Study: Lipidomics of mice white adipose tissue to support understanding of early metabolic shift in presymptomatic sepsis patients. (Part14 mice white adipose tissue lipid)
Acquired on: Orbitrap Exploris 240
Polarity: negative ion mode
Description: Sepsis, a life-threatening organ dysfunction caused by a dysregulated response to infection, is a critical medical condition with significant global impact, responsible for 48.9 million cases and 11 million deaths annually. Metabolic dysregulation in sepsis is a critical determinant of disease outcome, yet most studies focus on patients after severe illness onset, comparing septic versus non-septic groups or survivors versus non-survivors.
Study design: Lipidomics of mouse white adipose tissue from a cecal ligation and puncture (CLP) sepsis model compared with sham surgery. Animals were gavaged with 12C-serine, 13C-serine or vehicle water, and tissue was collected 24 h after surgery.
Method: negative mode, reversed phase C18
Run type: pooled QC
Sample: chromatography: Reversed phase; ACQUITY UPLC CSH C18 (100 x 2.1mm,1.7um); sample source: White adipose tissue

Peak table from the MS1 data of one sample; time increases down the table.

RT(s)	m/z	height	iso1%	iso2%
85	627.067	7.7e5	56	48
85	974.154	7.7e5	-	-
85	533.118	6.6e5	-	-
85	645.072	5.7e5	-	-
85	1439.274	4.9e5	-	-
85	622.092	3.7e5	-	-
85	431.032	3.7e5	-	-
85	486.116	3.4e5	-	-
85	595.015	3.4e5	-	-
85	993.202	2.7e6	88	91
85	203.087	1.9e6	-	-
85	487.112	1.3e6	40	26
85	301.005	6.2e5	-	-
85	551.087	6.0e5	37	-
85	549.090	5.1e5	-	-
85	567.350	4.8e5	-	-
85	583.985	4.7e5	-	-
85	933.217	4.6e5	-	-
85	201.071	4.5e5	-	-
85	282.995	3.7e5	-	-
85	1022.145	3.5e5	96	-
85	1442.270	3.3e5	57	-
86	981.120	3.5e6	87	42
86	597.986	2.9e6	-	-
86	507.121	2.9e6	35	19
86	445.084	2.5e6	41	32
86	599.983	2.3e6	38	21
86	589.956	2.2e6	-	-
86	419.051	1.9e6	38	14
86	491.090	1.7e6	37	15
86	608.015	1.7e6	41	39
86	377.038	1.5e6	15	-
86	497.092	1.3e6	44	54
86	591.953	9.1e5	-	-
86	203.074	6.2e5	-	-
86	561.041	6.1e5	40	-
86	591.044	4.7e5	-	-
86	524.062	4.6e5	-	-
86	407.156	4.1e5	-	-
87	656.020	8.8e5	47	38
87	590.042	7.0e5	-	-
87	523.061	6.8e5	-	-
87	544.039	6.5e5	-	-
87	975.155	6.4e5	-	-
87	619.016	4.0e5	-	-
87	645.992	1.1e6	42	68
87	621.091	6.5e5	-	-
87	1440.272	5.8e5	62	-
87	505.050	4.9e5	-	-
87	357.014	4.8e5	-	-
88	493.069	1.8e6	26	29
88	1016.122	1.6e6	-	-
88	674.026	4.7e5	45	-
89	594.014	7.5e5	-	-
89	485.338	7.2e5	35	-
89	623.955	5.8e5	53	55
89	608.987	5.0e5	40	46
89	621.957	4.1e5	-	-
89	589.978	1.7e6	39	-
89	678.977	1.4e6	28	-
89	609.039	8.0e5	22	-
89	604.043	6.6e5	-	-
89	677.981	3.6e5	-	-
89	902.131	3.5e5	77	61
90	387.097	1.3e6	28	16
91	433.102	1.5e6	41	19
91	299.026	8.5e5	23	14
91	591.987	8.1e5	46	30
91	666.005	4.5e5	49	-
91	426.103	4.1e5	-	-
92	563.033	2.1e6	37	28
92	581.957	1.5e6	42	67
92	637.053	1.4e6	48	31
92	655.976	9.4e5	47	61
92	549.070	5.9e5	40	-
92	645.948	4.6e5	57	93
92	609.059	2.5e6	52	35
93	627.981	2.3e6	49	59
93	575.070	1.5e6	48	-
93	638.010	1.2e6	57	38
93	571.929	7.6e5	33	72
93	1041.075	4.2e5	75	41
93	1040.074	4.0e5	-	-
93	631.978	3.8e5	-	-
94	493.069	2.9e6	38	24
94	371.066	2.2e6	32	17
94	653.086	2.1e6	56	-
94	1054.126	1.2e6	81	83
94	1132.105	1.2e6	101	81
94	617.934	4.2e5	50	94
94	673.987	3.7e6	52	63
94	663.958	2.5e6	52	96
94	684.015	2.3e6	48	37
94	585.099	1.3e6	47	39
94	609.036	1.0e6	42	22
94	667.953	8.9e5	41	22
94	602.088	6.4e5	45	30
94	599.057	6.2e5	48	39
94	495.048	4.3e5	44	36
97	436.283	6.8e5	27	-
99	681.096	1.5e6	59	39
99	210.950	5.9e5	-	-
100	700.021	1.8e6	61	70
100	478.134	1.4e6	23	56
100	710.049	1.2e6	55	45
100	488.163	6.0e5	30	31
100	498.192	3.8e5	27	-
100	657.974	9.5e5	-	-
100	666.005	8.7e5	62	42
100	656.977	7.3e5	-	-
101	521.082	2.2e6	45	30
101	691.953	2.1e6	55	102
101	701.982	1.9e6	49	71
101	695.948	8.4e5	40	18
101	712.010	7.4e5	48	37
101	716.034	4.0e5	54	53
101	681.924	3.7e5	55	-
102	683.921	4.5e5	47	56
103	431.123	2.9e6	30	19
103	547.092	1.9e6	36	24
103	637.054	1.7e6	47	36
103	655.976	1.3e6	-	-
103	566.017	1.2e6	39	58
103	555.988	9.8e5	33	82
103	645.947	8.2e5	53	101
103	477.129	8.1e5	-	-
103	658.975	4.1e5	-	-
103	576.046	3.9e5	29	19
103	467.100	3.8e5	28	49
104	533.040	1.2e6	35	26
104	551.964	6.3e5	35	54
104	561.994	4.2e5	38	25
104	727.099	3.6e5	57	-
104	541.936	3.5e5	38	85
105	514.111	5.4e5	26	78
106	594.014	3.8e5	47	-
107	606.038	3.4e6	44	30
107	585.981	2.4e6	43	-
107	579.083	1.8e6	29	-
108	541.980	4.7e5	57	61
108	491.998	3.0e6	32	50
108	502.027	2.6e6	34	20
108	481.969	1.4e6	30	79
108	445.078	7.8e5	41	-
108	516.079	5.3e5	49	27
108	256.955	5.3e5	-	-
108	552.009	4.1e5	38	23
108	440.027	3.9e5	45	-
108	506.050	3.9e5	49	55
108	485.963	3.3e5	-	-
109	673.985	1.1e6	58	78
109	663.957	6.1e5	52	-
109	563.069	4.5e5	46	46
109	581.994	4.1e5	48	79
110	655.060	1.6e6	53	38
110	661.979	1.2e6	43	68
110	665.954	7.6e5	51	44
110	203.087	4.5e5	-	-
110	639.027	4.3e5	-	-
110	672.009	7.2e5	38	-
110	711.049	4.3e5	72	-
110	1130.128	3.6e5	107	-
110	682.038	3.5e5	54	-
111	651.107	2.2e6	45	-
111	371.066	2.0e6	31	20
111	573.090	1.5e6	45	55
111	600.109	6.3e5	-	-
111	684.013	5.2e5	49	-
111	1133.111	5.1e5	91	-
111	601.109	4.3e5	52	-
112	449.043	2.1e6	38	25
112	521.082	1.4e6	43	21
112	567.088	1.3e6	46	27
112	653.080	1.3e6	49	-
112	519.103	8.5e5	38	21
112	493.069	6.5e5	41	26
112	507.030	4.2e5	-	-
112	597.079	3.8e5	61	-
112	906.205	3.3e5	-	-
112	300.026	1.5e6	-	-
112	438.059	1.1e6	22	80
112	301.023	8.1e5	-	-
112	595.101	6.3e5	53	-
112	448.086	3.9e5	-	-
113	666.005	1.8e6	53	35
113	523.061	1.2e6	43	28
114	727.101	5.5e5	53	38
114	712.026	4.8e5	61	48
115	206.973	2.6e6	5	2
115	568.362	2.5e6	33	7
115	701.999	4.5e5	60	97
115	683.072	4.1e5	57	49
116	221.842	3.5e5	-	-
116	207.837	3.3e5	-	-
117	596.010	2.5e6	45	57
117	219.845	5.1e5	-	-
117	577.085	2.8e6	43	26
117	637.053	2.7e6	49	34
117	655.976	2.4e6	49	59
117	645.948	1.2e6	43	95
